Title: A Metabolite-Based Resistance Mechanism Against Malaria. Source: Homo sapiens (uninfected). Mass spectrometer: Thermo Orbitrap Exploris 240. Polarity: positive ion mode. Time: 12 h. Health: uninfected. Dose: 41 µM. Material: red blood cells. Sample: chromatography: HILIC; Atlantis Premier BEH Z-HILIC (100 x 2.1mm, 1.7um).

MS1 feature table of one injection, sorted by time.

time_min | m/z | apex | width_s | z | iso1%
0.75 | 674.504 | 3.4e5 | 6 | - | -
0.75 | 68.388 | 3.4e5 | 5 | - | -
0.75 | 508.420 | 3.1e5 | 6 | - | -
0.75 | 480.425 | 3.1e5 | 13 | - | -
0.75 | 619.418 | 3.0e5 | 4 | - | -
0.75 | 568.441 | 2.8e5 | 7 | - | -
0.75 | 612.467 | 2.6e5 | 6 | - | -
0.75 | 404.336 | 2.6e5 | 4 | - | -
0.75 | 577.743 | 2.5e5 | 8 | - | -
0.75 | 586.451 | 2.4e5 | 5 | - | -
0.75 | 427.339 | 2.3e5 | 5 | - | -
0.75 | 776.572 | 2.0e5 | 6 | - | -
0.75 | 82.952 | 1.8e5 | 4 | - | -
0.76 | 679.438 | 6.8e5 | 3 | - | -
0.76 | 575.412 | 6.6e5 | 4 | - | -
0.76 | 602.428 | 5.7e5 | 6 | 2 | 63
0.76 | 399.308 | 4.5e5 | 6 | - | -
0.76 | 791.559 | 4.5e5 | 6 | 2 | 54
0.76 | 459.307 | 4.5e5 | 6 | - | -
0.76 | 714.535 | 3.7e5 | 6 | - | -
0.76 | 628.462 | 3.6e5 | 6 | - | -
0.76 | 584.436 | 3.2e5 | 6 | - | -
0.76 | 308.279 | 3.1e5 | 6 | - | -
0.76 | 515.391 | 3.0e5 | 4 | - | -
0.76 | 114.066 | 3.0e5 | 28 | - | -
0.76 | 487.340 | 2.6e5 | 6 | - | -
0.76 | 594.431 | 2.6e5 | 8 | - | -
0.76 | 508.383 | 2.2e5 | 6 | - | -
0.76 | 410.347 | 2.1e5 | 4 | - | -
0.76 | 542.425 | 2.0e5 | 6 | - | -
0.78 | 281.138 | 6.3e5 | 6 | - | -
0.78 | 558.420 | 5.0e5 | 5 | - | -
0.78 | 500.378 | 4.9e5 | 5 | - | -
0.78 | 436.362 | 4.9e5 | 6 | - | -
0.78 | 496.384 | 4.0e5 | 6 | - | -
0.78 | 452.357 | 3.7e5 | 6 | - | -
0.78 | 394.316 | 2.3e5 | 5 | - | -
0.78 | 302.232 | 2.2e5 | 5 | - | -
0.80 | 404.206 | 5.1e5 | 4 | - | -
0.80 | 488.300 | 5.0e5 | 6 | - | -
